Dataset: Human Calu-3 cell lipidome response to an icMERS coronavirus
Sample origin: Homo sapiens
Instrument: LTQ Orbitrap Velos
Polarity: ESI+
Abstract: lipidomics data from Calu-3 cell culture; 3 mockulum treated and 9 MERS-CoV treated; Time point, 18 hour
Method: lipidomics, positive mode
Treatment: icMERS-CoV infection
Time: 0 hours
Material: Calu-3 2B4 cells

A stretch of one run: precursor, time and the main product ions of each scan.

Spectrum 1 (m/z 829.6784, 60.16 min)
  184.013,100
  630.768,9
  667.746,5
  688.838,3
  770.500,7
  786.683,12
  811.784,41

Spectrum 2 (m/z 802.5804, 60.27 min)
  120.966,13
  164.008,19
  184.073,100
  307.299,8
  491.253,10
  639.572,5
  661.552,16
  759.529,20

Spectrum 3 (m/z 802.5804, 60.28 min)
  184.031,15
  414.345,9
  509.346,4
  661.708,12
  679.686,9
  759.613,100

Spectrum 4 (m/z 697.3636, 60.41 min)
  305.291,16
  312.384,3
  323.323,88
  339.973,20
  551.551,5
  573.674,6
  599.617,6
  639.616,3
  678.751,15
  680.186,100
  680.896,4

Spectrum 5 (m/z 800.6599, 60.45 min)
  183.989,100
  184.981,18
  186.016,5
  620.770,4
  659.648,25
  741.641,4
  757.567,9
  782.727,16

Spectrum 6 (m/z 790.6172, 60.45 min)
  184.026,50
  185.015,12
  185.988,4
  605.650,100

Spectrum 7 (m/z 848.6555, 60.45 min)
  125.000,1
  184.073,19
  484.324,2
  686.605,2
  848.658,100

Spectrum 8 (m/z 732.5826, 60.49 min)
  184.073,100
  339.289,12
  340.292,19
  341.295,11
  364.261,7
  365.264,9
  366.267,5
  367.321,31
  368.324,59
  369.327,43
  393.295,3

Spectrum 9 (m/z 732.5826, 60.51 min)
  184.028,20
  339.341,6
  340.328,9
  364.295,77
  365.294,100
  366.294,50
  367.359,18
  368.357,31
  369.350,24
  392.336,27
  393.340,43
  394.318,24
  713.737,6
  714.665,41

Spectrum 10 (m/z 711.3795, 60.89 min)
  319.326,22
  337.295,100
  339.986,23
  441.337,8
  442.302,11
  564.467,4
  572.618,3
  590.589,26
  591.626,18
  612.596,28
  613.680,14
  692.670,4
  694.209,74

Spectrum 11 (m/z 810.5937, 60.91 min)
  146.982,42
  184.073,100
  264.268,4
  265.271,3
  605.550,24
  627.531,38
  669.581,3
  751.523,13
  810.597,4

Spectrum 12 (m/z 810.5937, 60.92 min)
  184.019,8
  627.636,17
  629.694,12
  630.694,6
  647.724,6
  669.703,20
  750.808,10
  751.618,100

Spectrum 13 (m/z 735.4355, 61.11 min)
  95.085,5
  97.101,3
  109.101,4
  146.982,16
  184.073,100
  185.077,12
  307.299,5
  322.014,8

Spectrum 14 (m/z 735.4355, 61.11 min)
  183.992,73
  184.988,7
  307.274,4
  321.987,28
  361.397,29
  379.383,100
  589.689,21
  592.615,12
  593.633,33
  594.662,23
  611.630,45
  637.648,8
  716.738,5
  718.300,52

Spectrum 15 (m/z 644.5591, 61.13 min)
  182.157,3
  345.335,3
  444.418,4
  452.494,3
  465.257,4
  519.669,3
  581.635,7
  586.495,3
  600.498,3
  608.431,5
  614.705,16
  626.671,100
  627.639,55

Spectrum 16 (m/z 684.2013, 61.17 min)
  147.065,9
  149.045,25
  207.032,9
  221.084,44
  225.043,23
  239.095,12
  281.051,19
  285.009,16
  299.062,12
  341.017,100
  355.070,64
  359.028,67
  400.984,16
  429.088,39

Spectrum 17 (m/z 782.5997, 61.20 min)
  361.292,15
  362.303,20
  363.310,9
  390.306,13
  392.326,4
  393.352,9
  420.383,73
  421.353,100
  422.334,51
  599.549,6
  641.638,61
  723.553,45
  763.652,11
  764.656,25

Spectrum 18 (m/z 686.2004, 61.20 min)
  149.045,59
  221.084,65
  225.043,44
  285.009,28
  341.017,95
  342.018,52
  343.015,100
  355.070,42
  356.070,24
  357.067,46
  359.028,67
  360.029,33
  361.026,69
  402.982,24

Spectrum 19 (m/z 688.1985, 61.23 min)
  149.045,35
  221.084,38
  223.080,38
  341.017,27
  342.018,42
  343.015,100
  344.015,50
  345.014,39
  357.067,68
  359.034,28
  361.026,71
  362.026,31
  363.023,27
  431.086,32

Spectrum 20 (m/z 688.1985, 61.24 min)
  342.202,9
  343.052,16
  345.082,7
  355.128,8
  357.106,22
  358.057,10
  359.054,11
  429.078,16
  430.115,28
  431.103,100
  432.099,63
  433.097,98
  670.918,7
  671.654,13

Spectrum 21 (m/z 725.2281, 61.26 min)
  361.260,35
  362.328,8
  364.239,100
  365.255,35
  578.696,5
  600.557,23
  601.596,11
  627.631,10
  666.561,32
  681.548,23
  682.573,8
  706.659,16
  707.638,23
  708.454,6

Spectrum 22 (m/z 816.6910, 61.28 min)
  125.000,9
  184.073,100
  185.077,28
  186.077,18

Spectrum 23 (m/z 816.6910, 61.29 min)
  183.969,100
  184.983,35
  185.971,22
  631.644,13
  757.642,7
  773.540,6
  798.724,31

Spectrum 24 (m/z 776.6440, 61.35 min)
  184.054,100
  185.022,20
  186.024,6
  652.704,67

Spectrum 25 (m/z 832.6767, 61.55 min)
  387.334,25
  446.383,100
  472.424,11
  691.703,4
  773.676,3
  814.708,13

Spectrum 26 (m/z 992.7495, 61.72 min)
  388.019,19
  389.000,14
  518.315,16
  635.816,19
  649.741,11
  667.780,10
  778.602,10
  810.859,18
  829.618,13
  846.889,12
  933.604,20
  958.333,14
  974.806,100
  975.811,53

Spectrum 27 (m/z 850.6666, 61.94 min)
  184.022,100
  651.703,7
  667.829,4
  708.779,4
  709.709,86
  790.803,3
  791.658,16

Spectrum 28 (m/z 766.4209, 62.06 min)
  183.992,11
  406.342,5
  414.399,4
  625.609,16
  643.641,4
  668.593,11
  707.593,46
  723.631,100
  748.661,3

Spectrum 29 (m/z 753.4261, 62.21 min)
  361.306,22
  362.380,27
  364.307,16
  365.346,12
  392.302,99
  393.331,84
  414.370,15
  612.659,32
  628.686,94
  629.629,89
  655.721,18
  709.553,100
  710.610,74
  735.625,37

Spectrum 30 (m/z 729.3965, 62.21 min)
  265.217,7
  339.944,14
  341.102,10
  342.050,36
  353.421,73
  355.396,6
  390.311,43
  391.372,19
  393.416,13
  669.639,23
  670.572,13
  710.517,19
  711.795,62
  712.513,100

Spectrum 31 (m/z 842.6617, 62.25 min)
  184.019,100
  657.658,12
  782.671,5
  783.712,10
  799.757,5

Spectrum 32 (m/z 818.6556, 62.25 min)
  125.000,3
  184.073,100
  185.077,24
  186.077,11

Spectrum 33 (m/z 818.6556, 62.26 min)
  184.042,100
  185.019,31
  186.033,20
  434.418,7
  633.696,54
  759.666,18
  800.836,13

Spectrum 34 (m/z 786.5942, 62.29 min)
  184.025,100
  624.715,13
  645.729,13
  726.629,10
  727.615,9
  768.832,3

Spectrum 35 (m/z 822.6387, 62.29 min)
  120.966,3
  146.982,13
  164.008,11
  184.073,100
  262.253,5
  617.586,20
  639.569,14
  659.596,8
  681.579,15
  763.560,75
  779.554,6
  822.635,25

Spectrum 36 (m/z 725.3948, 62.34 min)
  333.385,27
  339.992,26
  351.350,100
  708.290,65

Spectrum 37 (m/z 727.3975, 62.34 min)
  223.200,4
  333.408,7
  334.380,9
  335.365,18
  340.103,6
  342.012,17
  351.384,100
  352.430,40
  353.384,46
  364.418,6
  389.669,4
  629.671,7
  709.096,3
  710.441,78

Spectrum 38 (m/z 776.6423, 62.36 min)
  184.002,100
  184.968,22
  185.971,7
  652.667,14

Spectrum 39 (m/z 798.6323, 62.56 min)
  146.982,6
  184.073,100
  592.573,5
  593.577,3
  738.547,17
  739.550,13
  798.622,5

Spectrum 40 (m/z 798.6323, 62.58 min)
  183.975,24
  657.717,3
  737.629,9
  738.633,100
  739.608,46

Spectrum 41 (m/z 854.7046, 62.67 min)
  184.073,100
  185.077,6
  186.077,3
  671.613,8

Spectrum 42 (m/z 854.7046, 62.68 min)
  184.036,19
  655.663,46
  669.645,7
  671.624,5
  674.648,10
  713.816,17
  773.113,7
  794.781,14
  795.659,100
  796.722,18
  811.614,26
  815.878,7
  836.804,32
  837.546,7

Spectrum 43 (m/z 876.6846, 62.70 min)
  125.000,3
  184.073,96
  876.689,100

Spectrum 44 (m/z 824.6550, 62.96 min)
  184.010,74
  683.701,100
  764.723,19
  765.692,68

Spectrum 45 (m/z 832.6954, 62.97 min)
  183.961,34
  184.995,4
  385.295,26
  446.299,5
  448.369,100
  474.404,6
  633.602,4
  647.680,3
  691.635,5
  789.649,10
  814.694,29

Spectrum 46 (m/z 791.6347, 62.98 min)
  125.000,5
  184.073,100
  185.077,14
  186.078,3
  322.346,14
  323.350,5

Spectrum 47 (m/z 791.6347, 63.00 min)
  183.982,100
  184.971,17
  185.971,4
  322.392,3
  605.599,8
  606.665,74
  650.691,5
  666.849,6
  667.691,5
  773.798,4

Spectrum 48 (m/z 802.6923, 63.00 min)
  184.073,100
  185.077,13

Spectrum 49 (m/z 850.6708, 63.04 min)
  125.000,2
  184.073,72
  850.673,100

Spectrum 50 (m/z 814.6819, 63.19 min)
  183.958,100
  184.947,8
  629.607,15
  673.668,66
  754.641,13
  755.679,7
  795.786,7
  796.718,14

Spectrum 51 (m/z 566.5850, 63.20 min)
  267.184,100
  295.270,3
  300.265,16
  548.622,4

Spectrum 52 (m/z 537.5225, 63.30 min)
  99.077,11
  113.055,10
  127.036,16
  141.088,21
  155.102,25
  169.109,18
  183.132,8
  225.221,41
  239.198,17
  257.243,7
  263.276,35
  281.267,100
  297.294,40
  519.661,8

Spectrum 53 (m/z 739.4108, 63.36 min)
  340.017,27
  347.427,34
  364.745,6
  365.407,100
  592.619,9
  593.718,4
  614.713,11
  618.655,15
  619.741,11
  640.675,14
  641.764,6
  720.748,4
  721.692,12
  722.475,49

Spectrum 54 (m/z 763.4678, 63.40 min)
  184.006,48
  185.062,7
  281.129,4
  283.018,4
  322.020,25
  389.434,38
  407.459,100
  506.201,5
  507.164,5
  508.128,5
  621.783,12
  622.754,7
  639.700,5
  746.351,39

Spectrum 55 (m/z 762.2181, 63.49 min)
  184.025,74
  281.035,17
  282.066,16
  283.061,30
  284.115,10
  431.139,20
  433.254,12
  504.260,11
  505.179,31
  506.184,22
  507.184,32
  619.714,10
  620.717,100
  621.703,22

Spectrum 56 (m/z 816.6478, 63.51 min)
  184.019,100
  185.000,16
  799.824,4

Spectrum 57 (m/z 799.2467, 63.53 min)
  183.969,100
  185.060,3
  613.520,3
  616.857,4
  657.676,17
  658.620,10
  738.653,16
  739.601,92
  740.686,16
  755.591,9
  780.735,7
  781.798,8

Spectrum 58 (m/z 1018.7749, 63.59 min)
  603.620,21
  676.131,24
  676.771,31
  795.801,18
  835.468,23
  838.841,36
  856.733,74
  878.762,24
  958.771,40
  959.962,41
  960.779,39
  975.042,35
  1000.407,46
  1001.012,100

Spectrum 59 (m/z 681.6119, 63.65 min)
  341.410,17
  383.333,9
  535.676,10
  537.588,10
  557.721,10
  589.688,7
  621.595,12
  623.682,12
  625.529,39
  645.721,8
  647.009,10
  663.719,100
  664.647,38
  673.343,16

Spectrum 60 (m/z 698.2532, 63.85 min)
  147.065,14
  149.045,43
  167.055,5
  207.032,21
  209.011,4
  221.084,100
  225.043,53
  239.095,30
  281.051,39
  295.103,31
  299.061,25
  313.114,4
  355.070,9
  369.121,13
